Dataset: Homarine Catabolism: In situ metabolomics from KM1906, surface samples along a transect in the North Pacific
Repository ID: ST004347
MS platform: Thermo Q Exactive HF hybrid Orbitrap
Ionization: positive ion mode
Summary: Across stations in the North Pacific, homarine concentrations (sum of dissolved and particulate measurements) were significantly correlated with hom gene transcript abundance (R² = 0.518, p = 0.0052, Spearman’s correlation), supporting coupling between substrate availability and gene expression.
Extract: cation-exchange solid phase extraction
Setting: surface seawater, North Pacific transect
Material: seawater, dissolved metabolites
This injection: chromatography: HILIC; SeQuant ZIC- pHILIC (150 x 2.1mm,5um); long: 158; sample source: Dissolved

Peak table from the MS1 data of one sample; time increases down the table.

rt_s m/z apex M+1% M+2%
3 153.091 9.1e4 - -
4 223.097 9.4e4 - -
6 128.107 8.9e4 - -
6 123.481 8.0e4 - -
7 296.919 1.2e5 - -
8 132.122 1.1e5 - -
8 133.134 1.1e5 - -
8 319.896 9.0e4 - -
8 250.892 8.5e4 - -
8 158.094 5.2e4 - -
8 359.888 4.6e4 - -
8 527.879 4.1e4 - -
8 86.080 2.6e4 - -
9 107.967 9.3e4 - -
9 88.096 8.9e4 - -
9 67.042 8.1e4 - -
9 408.146 7.5e4 - -
9 112.089 5.6e4 - -
9 66.035 5.2e4 - -
9 423.157 4.6e4 - -
9 141.112 4.3e4 - -
9 140.144 3.9e4 - -
9 103.132 3.8e4 - -
9 101.108 3.8e4 - -
9 411.432 3.2e4 - -
9 354.994 3.1e4 - -
9 248.164 3.0e4 - -
9 74.262 2.8e4 - -
9 228.233 2.7e4 - -
10 95.019 3.5e4 - -
11 367.095 1.0e5 - -
11 354.099 3.8e4 - -
11 208.191 3.5e4 - -
11 289.249 2.8e4 - -
11 382.130 2.8e4 - -
12 257.153 8.5e4 - -
12 358.202 7.2e4 - -
12 312.230 5.5e4 - -
12 452.296 3.0e4 - -
12 152.128 2.4e4 - -
12 431.385 2.4e4 - -
13 340.268 8.6e4 - -
13 286.213 4.7e4 - -
13 107.071 3.8e4 - -
13 178.986 1.9e4 - -
13 143.107 1.8e4 - -
14 142.159 3.7e4 - -
14 154.159 2.0e4 - -
14 232.114 1.9e4 - -
14 196.081 1.8e4 - -
15 324.217 3.2e4 - -
15 89.060 2.7e4 - -
15 297.042 2.6e4 - -
15 150.128 2.1e4 - -
15 208.155 1.8e4 - -
15 184.889 3.2e4 - -
15 428.276 2.8e4 - -
15 186.953 2.1e4 - -
15 377.244 2.0e4 - -
15 104.037 1.8e4 - -
17 141.114 8.1e4 - -
17 285.201 7.3e4 - -
17 125.091 4.7e4 - -
17 184.038 3.3e4 - -
17 144.081 2.5e4 - -
17 381.384 2.3e4 - -
18 343.296 5.0e4 - -
18 130.065 2.5e4 - -
18 126.092 2.0e4 - -
18 118.089 1.7e4 - -
19 230.917 2.2e4 - -
19 159.102 2.1e4 - -
19 287.121 2.0e4 - -
20 354.051 1.7e4 - -
20 189.149 1.7e4 - -
21 288.113 6.2e4 - -
21 195.088 3.4e4 - -
21 158.097 2.3e4 - -
21 362.024 2.0e4 - -
21 249.185 1.9e4 - -
22 252.026 1.8e4 - -
23 126.067 1.8e4 - -
24 536.166 2.8e4 - -
24 117.066 1.7e4 - -
25 342.108 5.3e4 - -
25 438.380 2.1e4 - -
25 147.081 1.8e4 - -
26 314.148 2.6e4 - -
26 166.975 2.4e4 - -
26 218.212 1.7e4 - -
26 153.102 1.7e4 - -
28 139.988 4.6e4 - -
30 67.030 1.7e4 - -
30 330.264 1.7e4 - -
31 107.967 4.8e4 - -
31 133.064 1.9e4 - -
32 354.994 1.8e4 - -
33 125.096 1.8e4 - -
33 227.680 1.7e4 - -
33 181.015 2.3e4 - -
33 338.057 2.0e4 - -
36 381.384 1.9e4 - -
37 256.059 3.6e4 - -
37 208.155 2.4e4 - -
37 155.107 2.3e4 - -
37 150.027 2.1e4 - -
39 116.127 6.5e4 - -
39 156.991 2.7e4 - -
42 112.062 1.1e5 - -
42 73.040 1.8e4 - -
43 120.056 2.9e4 - -
43 106.066 2.4e4 - -
43 108.045 1.9e4 - -
43 411.057 1.7e4 - -
43 367.333 1.7e4 - -
44 244.264 2.8e4 - -
44 85.052 1.7e4 - -
45 134.097 2.0e4 - -
45 288.254 1.7e4 - -
46 96.056 3.5e4 - -
46 422.870 1.9e4 - -
47 187.127 2.2e4 - -
47 157.170 2.2e4 - -
47 493.328 2.0e4 - -
47 227.674 2.0e4 - -
47 318.301 1.7e4 - -
48 304.285 1.8e4 - -
49 186.186 2.6e4 - -
49 84.056 2.1e4 - -
49 394.353 2.1e4 - -
49 124.112 2.0e4 - -
49 125.082 1.9e4 - -
49 149.060 1.9e4 - -
49 126.092 1.9e4 - -
49 219.048 1.9e4 - -
50 112.051 2.5e4 - -
50 151.097 2.0e4 - -
50 252.025 1.7e4 - -
50 334.311 1.7e4 - -
51 437.346 1.8e4 - -
52 322.911 1.9e4 - -
52 399.395 1.8e4 - -
53 311.149 2.0e4 - -
53 209.154 1.8e4 - -
54 164.067 2.3e4 - -
54 246.243 2.3e4 - -
54 482.406 1.9e4 - -
54 262.238 1.9e4 - -
55 382.877 1.7e4 - -
56 131.163 3.5e4 - -
56 168.158 1.7e4 - -
56 162.985 1.7e4 - -
57 136.062 1.7e4 - -
58 384.146 2.3e4 - -
59 384.359 3.0e4 - -
60 709.516 2.1e4 - -
60 126.066 1.8e4 - -
61 188.027 2.3e4 - -
62 84.058 3.2e4 - -
62 140.011 1.7e4 - -
64 478.866 2.5e4 - -
64 313.176 2.1e4 - -
65 243.055 4.0e4 - -
67 255.075 3.5e4 - -
67 218.212 2.0e4 - -
68 227.670 1.7e4 - -
69 199.049 2.7e4 - -
70 334.945 2.0e4 - -
70 155.107 1.9e4 - -
70 343.155 1.8e4 - -
70 382.877 1.7e4 - -
71 318.028 3.5e4 - -
72 302.306 2.1e4 - -
72 240.919 1.9e4 - -
72 394.353 1.7e4 - -
73 212.033 4.6e4 - -
74 319.055 2.2e4 - -
74 401.888 2.1e4 - -
76 117.066 1.7e4 - -
77 474.894 2.8e4 - -
78 354.052 2.3e4 - -
79 399.395 2.0e4 - -
79 243.207 1.9e4 - -
81 355.369 2.8e4 - -
81 218.937 1.8e4 - -
83 84.058 3.2e4 - -
86 554.177 5.6e4 46 -
86 628.196 3.9e4 64 -
86 367.998 2.9e4 - -
86 560.471 2.9e4 - -
86 480.158 2.8e4 - -
86 702.215 2.3e4 - -
86 463.131 2.3e4 - -
86 703.215 2.0e4 - -
86 776.233 1.9e4 - -
87 335.011 9.9e4 - -
87 391.074 5.7e4 - -
87 332.186 2.8e4 - -
87 371.102 2.5e4 - -
87 385.948 2.2e4 - -
87 406.139 2.0e4 - -
87 170.118 1.9e4 - -
87 223.064 3.0e4 - -
87 225.135 2.3e4 - -
87 278.903 1.7e4 - -
88 532.440 3.3e4 - -
88 297.083 2.8e4 - -
88 166.050 2.1e4 - -
88 399.892 2.0e4 - -
88 227.201 1.7e4 - -
89 364.197 4.7e4 - -
89 319.139 3.8e4 - -
89 473.265 3.5e4 - -
89 389.112 2.7e4 - -
89 316.285 1.8e4 - -
90 256.166 2.3e4 - -
90 123.056 2.1e4 - -
90 312.041 1.9e4 - -
90 307.097 1.8e4 - -
91 235.081 3.5e4 - -
91 488.301 2.1e4 - -
91 281.139 1.8e4 - -
91 384.146 1.7e4 - -
92 268.155 2.1e4 - -
92 228.106 2.0e4 - -
93 264.144 8.8e4 - -
93 222.170 7.8e4 - -
93 280.176 5.3e4 - -
93 294.155 3.0e4 - -
93 308.207 2.9e4 - -
93 292.176 1.8e4 - -
93 493.328 1.7e4 - -
94 294.952 8.5e4 - -
94 177.055 6.5e4 - -
94 279.181 3.5e4 - -
94 293.196 3.4e4 - -
94 261.153 2.6e4 - -
94 252.046 2.0e4 - -
95 261.144 1.1e5 - -
95 205.144 9.4e4 - -
95 292.223 5.3e4 - -
95 213.149 4.6e4 - -
95 227.103 3.8e4 - -
95 322.186 3.2e4 - -
95 277.129 2.9e4 - -
95 185.154 2.6e4 - -
95 272.222 2.3e4 - -
95 283.166 2.2e4 - -
95 208.181 2.0e4 - -
96 87.045 1.0e5 - -
96 316.189 7.9e4 - -
96 250.165 5.7e4 - -
96 266.160 4.1e4 - -
96 328.223 3.8e4 - -
96 236.165 3.3e4 - -
96 221.154 2.9e4 - -
96 135.117 2.0e4 - -
96 506.040 1.7e4 - -
97 236.072 7.8e4 - -
97 195.138 7.4e4 - -
97 313.996 5.9e4 - -
97 77.039 4.7e4 - -
97 199.133 4.4e4 - -
97 310.223 3.5e4 - -
97 296.207 3.0e4 - -
97 469.939 2.5e4 - -
97 282.170 2.4e4 - -
97 318.228 2.2e4 - -
97 316.212 1.8e4 - -
98 191.164 1.1e5 - -
98 181.123 1.0e5 - -
98 230.175 9.8e4 - -
98 272.143 8.0e4 - -
98 157.123 5.6e4 - -
98 109.065 5.0e4 - -
98 171.138 4.8e4 - -
98 391.961 4.0e4 - -
98 277.098 3.4e4 - -
98 326.254 3.0e4 - -
98 140.011 2.9e4 - -
98 138.066 2.8e4 - -
98 254.139 2.6e4 - -
98 213.113 2.6e4 - -
98 227.661 2.4e4 - -
98 182.027 2.2e4 - -
98 236.150 2.2e4 - -
98 255.116 2.2e4 - -
98 444.199 2.2e4 - -
98 270.207 1.9e4 - -
98 237.185 1.7e4 - -
99 202.144 1.2e5 19 -
99 280.212 8.9e4 - -
99 221.138 8.9e4 - -
99 192.138 8.0e4 - -
99 183.078 7.7e4 - -
99 98.985 5.5e4 - -
99 335.979 5.4e4 - -
99 309.227 4.8e4 - -
99 288.181 3.5e4 - -
99 131.107 3.3e4 - -
99 240.181 3.2e4 - -
99 261.110 3.2e4 - -
99 258.207 3.0e4 - -
99 314.233 2.7e4 - -
99 317.192 2.2e4 - -
100 188.128 1.1e5 - -
100 252.217 9.4e4 - -
100 266.196 8.0e4 - -
100 216.095 7.3e4 - -
100 250.051 6.4e4 - -
100 287.179 6.3e4 - -
100 172.170 4.6e4 - -
100 225.149 4.6e4 - -
100 229.073 4.5e4 - -
100 216.123 4.1e4 - -
100 249.170 3.9e4 - -
100 211.170 3.5e4 - -
100 193.123 3.4e4 - -
100 244.155 3.3e4 - -
100 396.917 3.1e4 - -
100 680.481 2.8e4 - -
100 256.191 2.7e4 - -
100 177.149 2.7e4 - -
100 294.228 2.1e4 - -
100 270.170 1.8e4 - -
100 91.042 6.6e4 - -
100 178.123 4.6e4 - -
100 155.070 4.5e4 - -
100 187.097 3.3e4 - -
101 171.102 7.9e4 - -
101 400.888 6.1e4 - -
101 197.154 5.8e4 - -
101 199.054 3.9e4 - -
101 151.097 3.7e4 - -
101 209.117 3.3e4 - -
101 360.181 3.2e4 - -
101 181.086 3.1e4 - -
101 246.080 2.9e4 - -
102 272.186 1.2e5 - -
102 262.165 1.1e5 - -
102 153.091 1.1e5 - -
102 255.159 1.0e5 - -
102 230.140 7.4e4 - -
102 268.212 6.7e4 - -
102 261.121 6.5e4 - -
102 296.243 5.8e4 - -
102 183.138 5.6e4 - -
102 237.091 4.2e4 - -
102 111.045 3.7e4 - -
102 99.045 3.2e4 - -
102 242.175 2.9e4 - -
102 113.060 2.8e4 - -
102 332.186 2.8e4 - -
102 170.154 2.8e4 - -
102 127.076 2.7e4 - -
102 291.137 2.6e4 - -
102 302.196 2.6e4 - -
102 179.107 2.5e4 - -
102 227.128 2.4e4 - -
102 183.169 2.0e4 - -
102 235.170 1.9e4 - -
102 249.185 1.9e4 - -
103 101.097 1.2e5 - -
103 170.027 1.0e5 - -
103 83.086 1.0e5 - -
103 169.086 1.0e5 - -
103 148.097 7.8e4 - -
103 233.079 7.5e4 - -
103 197.117 4.4e4 - -
103 145.122 4.1e4 - -
103 157.086 4.0e4 - -
103 150.128 3.9e4 - -
103 84.058 3.7e4 - -
103 388.212 3.7e4 - -
103 93.070 3.4e4 - -
103 282.191 2.2e4 - -
104 208.155 1.2e5 - -
104 91.055 9.5e4 - -
104 115.076 8.1e4 - -
104 363.175 8.1e4 - -
104 200.128 7.9e4 - -
104 97.065 7.9e4 - -
104 111.081 6.8e4 - -
104 136.112 6.7e4 - -
104 252.067 6.3e4 - -
104 232.154 5.9e4 - -
104 151.112 5.9e4 - -
104 243.243 5.2e4 - -
104 227.164 5.0e4 - -
104 209.154 4.8e4 - -
104 227.657 4.5e4 - -
104 353.937 4.2e4 - -
104 273.017 3.9e4 - -
104 260.222 3.7e4 - -
104 255.102 3.6e4 - -
104 147.081 3.1e4 - -
104 135.081 3.0e4 - -
104 302.233 2.9e4 - -
104 177.091 1.9e4 - -
105 155.107 1.0e5 - -
